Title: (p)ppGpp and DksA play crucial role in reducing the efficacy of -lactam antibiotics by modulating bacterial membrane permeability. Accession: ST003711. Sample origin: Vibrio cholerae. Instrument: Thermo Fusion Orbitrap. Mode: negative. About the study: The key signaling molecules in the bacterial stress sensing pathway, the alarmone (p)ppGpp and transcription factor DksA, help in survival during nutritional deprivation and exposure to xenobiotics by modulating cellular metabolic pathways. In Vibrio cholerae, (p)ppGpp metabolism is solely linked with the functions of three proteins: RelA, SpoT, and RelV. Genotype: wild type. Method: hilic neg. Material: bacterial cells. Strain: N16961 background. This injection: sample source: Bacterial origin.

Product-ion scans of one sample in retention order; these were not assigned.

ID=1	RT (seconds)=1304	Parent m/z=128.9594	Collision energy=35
51.6486|90.6
55.6976|86.2
69.1030|87.7
75.7564|100.0
104.7361|82.6
112.4769|86.6

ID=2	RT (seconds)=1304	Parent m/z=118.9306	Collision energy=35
59.0135|100.0

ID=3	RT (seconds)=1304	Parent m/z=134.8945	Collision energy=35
59.0134|29.8
99.9253|39.9
107.0499|41.9
129.8322|22.9
134.8943|100.0

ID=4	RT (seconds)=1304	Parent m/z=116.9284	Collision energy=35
59.0134|91.2
99.9254|100.0
104.0595|30.4
116.9281|69.9

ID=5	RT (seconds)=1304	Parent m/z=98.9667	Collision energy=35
50.7414|42.1
51.6002|46.0
60.9927|100.0
69.3755|50.5
69.4420|42.5
71.9586|46.6
72.6361|45.3
73.9364|42.2

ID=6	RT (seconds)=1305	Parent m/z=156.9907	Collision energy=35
59.0135|100.0

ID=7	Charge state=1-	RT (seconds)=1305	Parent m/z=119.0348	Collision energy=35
59.0135|100.0

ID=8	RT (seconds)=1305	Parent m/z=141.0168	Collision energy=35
59.0135|100.0

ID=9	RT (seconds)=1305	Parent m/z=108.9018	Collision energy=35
64.7368|87.2
78.2662|89.1
84.5488|99.2
84.8059|100.0
91.0808|87.5

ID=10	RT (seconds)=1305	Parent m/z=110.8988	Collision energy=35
62.7229|87.5
74.8161|88.5
94.4576|88.2
106.8941|100.0
107.8915|95.2

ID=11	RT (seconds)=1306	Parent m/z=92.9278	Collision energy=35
57.2599|46.4
59.0135|46.1
65.0141|100.0
69.8547|36.4
85.5861|48.7

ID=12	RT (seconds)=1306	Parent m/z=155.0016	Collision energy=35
59.0135|100.0

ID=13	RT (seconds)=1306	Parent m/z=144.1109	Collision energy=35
60.0167|89.9
61.9880|100.0
70.0788|50.4
88.8732|50.1
99.9252|77.1
132.0641|57.8

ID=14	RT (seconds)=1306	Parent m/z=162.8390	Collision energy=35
57.9837|15.8
61.9880|100.0
74.9591|11.7
134.1180|14.8
150.0132|12.3
150.0191|12.2
162.8390|24.6

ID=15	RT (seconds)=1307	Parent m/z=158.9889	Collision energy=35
59.0135|100.0
61.0176|4.2

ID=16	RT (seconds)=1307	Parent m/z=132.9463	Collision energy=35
55.1405|26.0
55.6914|28.2
59.0134|100.0
62.4708|27.3
63.5688|23.7
69.2062|29.2
77.3640|25.3
105.8249|23.5
118.6770|24.0

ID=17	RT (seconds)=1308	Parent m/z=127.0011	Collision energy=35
54.9721|12.7
59.0135|100.0
93.9512|13.1
97.9383|11.2

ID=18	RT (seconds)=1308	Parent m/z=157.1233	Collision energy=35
59.0135|100.0

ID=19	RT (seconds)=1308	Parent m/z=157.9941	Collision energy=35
59.0135|100.0
60.0169|30.3

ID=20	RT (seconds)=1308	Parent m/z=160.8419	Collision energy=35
58.0873|46.8
59.0134|97.2
60.0167|50.0
80.9435|41.0
149.9710|62.3
149.9770|76.0
152.1538|55.4
160.8416|100.0

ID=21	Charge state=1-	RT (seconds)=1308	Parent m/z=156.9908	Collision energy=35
59.0135|100.0

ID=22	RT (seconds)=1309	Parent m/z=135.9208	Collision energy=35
51.9114|13.0
60.9478|12.2
61.9881|100.0
69.0530|13.2
107.0497|14.7

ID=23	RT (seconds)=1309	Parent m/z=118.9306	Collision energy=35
59.0135|100.0

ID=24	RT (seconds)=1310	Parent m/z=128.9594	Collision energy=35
54.2249|89.4
85.2925|100.0
88.2176|81.6
127.0388|87.1

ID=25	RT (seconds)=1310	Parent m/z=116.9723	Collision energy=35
59.0134|85.1
60.2977|38.0
75.8460|38.6
81.2177|38.4
99.9254|100.0

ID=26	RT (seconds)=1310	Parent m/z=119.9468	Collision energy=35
59.0135|100.0
60.0168|6.7

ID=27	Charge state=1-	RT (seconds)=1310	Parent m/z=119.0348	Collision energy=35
59.0135|100.0

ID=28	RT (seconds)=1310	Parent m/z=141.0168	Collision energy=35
59.0135|100.0

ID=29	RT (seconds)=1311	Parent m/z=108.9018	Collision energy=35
94.0601|87.6
99.9571|68.7
102.8897|73.9
108.9014|100.0

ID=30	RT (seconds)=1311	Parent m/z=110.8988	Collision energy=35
72.2209|100.0
83.7209|89.3
91.5467|88.6

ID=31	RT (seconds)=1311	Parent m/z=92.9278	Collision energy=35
59.0134|100.0
65.0141|70.1
80.9677|49.6
84.8734|50.9

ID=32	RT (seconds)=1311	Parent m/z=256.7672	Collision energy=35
55.0076|10.4
59.0135|69.8
108.9015|100.0
224.7484|10.5

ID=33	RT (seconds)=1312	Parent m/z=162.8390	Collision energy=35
57.0164|11.0
61.9880|100.0
63.9546|10.7
99.9431|10.0
107.0868|11.7
149.9965|12.5
162.8386|36.5

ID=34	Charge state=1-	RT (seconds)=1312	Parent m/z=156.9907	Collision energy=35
59.0135|100.0

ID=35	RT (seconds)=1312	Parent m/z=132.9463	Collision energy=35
51.1069|20.7
53.1165|21.3
57.9121|22.7
59.0134|100.0
60.3608|24.8
64.6931|22.5
70.2425|22.4
72.7632|24.2
92.5016|22.8
96.4882|21.1
128.4899|25.9
128.9448|21.8
130.6790|23.9

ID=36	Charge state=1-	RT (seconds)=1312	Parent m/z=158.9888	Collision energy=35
59.0135|100.0
61.0176|5.1

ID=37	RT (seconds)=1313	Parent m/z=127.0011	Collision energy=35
51.6805|15.2
56.9139|12.7
58.2727|12.6
59.0136|100.0
110.4928|15.3
115.0701|13.8

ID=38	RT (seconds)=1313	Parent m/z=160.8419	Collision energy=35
59.0134|100.0
74.0694|38.0
117.0692|40.3
160.8419|70.2

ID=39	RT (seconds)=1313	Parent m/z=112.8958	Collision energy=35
57.9669|81.6
60.3951|75.7
68.9955|100.0
85.3137|66.5
87.7279|70.8
95.2708|73.3

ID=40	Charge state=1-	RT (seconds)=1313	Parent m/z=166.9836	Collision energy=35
90.0595|54.6
148.9728|100.0
149.9880|71.1
150.0005|92.4
166.9834|81.9

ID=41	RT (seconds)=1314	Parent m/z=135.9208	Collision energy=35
56.0415|12.8
61.9880|100.0
63.0886|12.3
81.0556|13.7
95.8594|13.2
102.0744|12.9

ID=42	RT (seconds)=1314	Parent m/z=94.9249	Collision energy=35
70.0815|19.3
76.9697|100.0
86.0150|21.1

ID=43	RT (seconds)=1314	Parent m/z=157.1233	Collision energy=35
59.0135|100.0

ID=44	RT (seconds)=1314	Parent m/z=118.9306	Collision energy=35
59.0135|100.0

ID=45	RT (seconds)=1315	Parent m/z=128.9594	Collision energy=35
52.4854|90.7
56.0778|84.8
59.0984|86.0
75.1173|87.0
75.3910|80.5
99.5897|100.0
126.0522|79.0

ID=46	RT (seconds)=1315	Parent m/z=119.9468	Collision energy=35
59.0135|100.0
60.0169|6.8

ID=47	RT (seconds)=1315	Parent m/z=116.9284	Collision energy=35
59.0134|74.7
75.0082|23.9
99.9252|100.0
116.9280|79.2

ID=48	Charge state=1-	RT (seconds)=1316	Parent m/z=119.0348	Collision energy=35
59.0135|100.0

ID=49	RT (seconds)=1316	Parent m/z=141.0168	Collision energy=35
59.0135|100.0

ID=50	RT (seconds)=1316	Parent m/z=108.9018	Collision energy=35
63.0746|100.0
67.0296|95.5
95.1301|91.4
102.9651|78.6
108.9009|84.5

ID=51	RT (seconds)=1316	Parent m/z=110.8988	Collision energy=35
50.1177|64.8
51.6026|72.7
55.6621|72.3
59.0689|71.8
60.1152|76.8
69.7241|100.0
70.8685|84.1
74.7651|71.7
75.0805|76.8
98.7499|86.0

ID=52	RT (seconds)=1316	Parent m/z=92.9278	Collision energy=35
50.6521|32.0
51.8866|32.0
55.6783|34.4
57.1573|33.6
59.0134|56.8
62.7451|30.6
65.0141|100.0
65.0697|32.4
72.7714|38.6
74.1602|29.2
88.3946|35.0
90.6720|37.7

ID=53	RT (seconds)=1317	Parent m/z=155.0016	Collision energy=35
59.0135|100.0

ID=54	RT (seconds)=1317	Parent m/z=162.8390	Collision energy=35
55.0275|10.0
61.9880|100.0
66.8832|10.1
91.9819|10.3
162.8387|22.8

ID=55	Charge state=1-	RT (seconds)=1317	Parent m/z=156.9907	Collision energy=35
59.0135|100.0

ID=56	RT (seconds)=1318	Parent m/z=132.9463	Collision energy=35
51.4922|16.7
57.8155|16.1
59.0135|100.0
59.2810|17.9
82.6653|17.9
88.6344|20.0
97.7939|18.5
130.9875|19.5

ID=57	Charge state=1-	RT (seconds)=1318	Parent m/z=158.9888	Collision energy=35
59.0135|100.0

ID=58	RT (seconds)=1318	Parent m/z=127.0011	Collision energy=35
59.0136|100.0
89.5989|10.7
93.7298|11.2
93.8165|11.2
114.3191|10.5
122.7808|11.0

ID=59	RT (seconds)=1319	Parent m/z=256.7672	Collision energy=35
59.0134|60.7
102.0605|11.2
106.9185|14.8
108.9015|100.0
177.8538|14.3
207.9373|14.3
228.2165|14.9

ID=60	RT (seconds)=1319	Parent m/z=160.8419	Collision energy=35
59.0134|57.6
61.9879|56.0
93.9370|41.9
144.8830|42.3
147.1747|42.1
149.0579|51.5
149.9812|58.1
149.9873|51.9
160.8416|100.0

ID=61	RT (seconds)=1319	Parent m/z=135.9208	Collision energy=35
54.6634|12.1
59.8750|12.0
61.9881|100.0
84.3674|13.0
87.1212|11.7
95.4485|15.8
107.9516|11.6
120.3637|12.9
130.5874|14.6

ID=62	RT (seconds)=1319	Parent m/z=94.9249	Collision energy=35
50.1556|23.1
53.3247|34.1
55.6396|22.4
58.8285|26.6
60.3508|21.7
65.3401|23.1
76.9695|100.0
86.6799|25.3
91.3784|27.3

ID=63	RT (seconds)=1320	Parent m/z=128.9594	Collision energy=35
52.9500|92.2
65.5174|94.3
68.8342|93.7
75.8898|99.4
78.3581|100.0
110.5992|92.3
118.4597|97.9
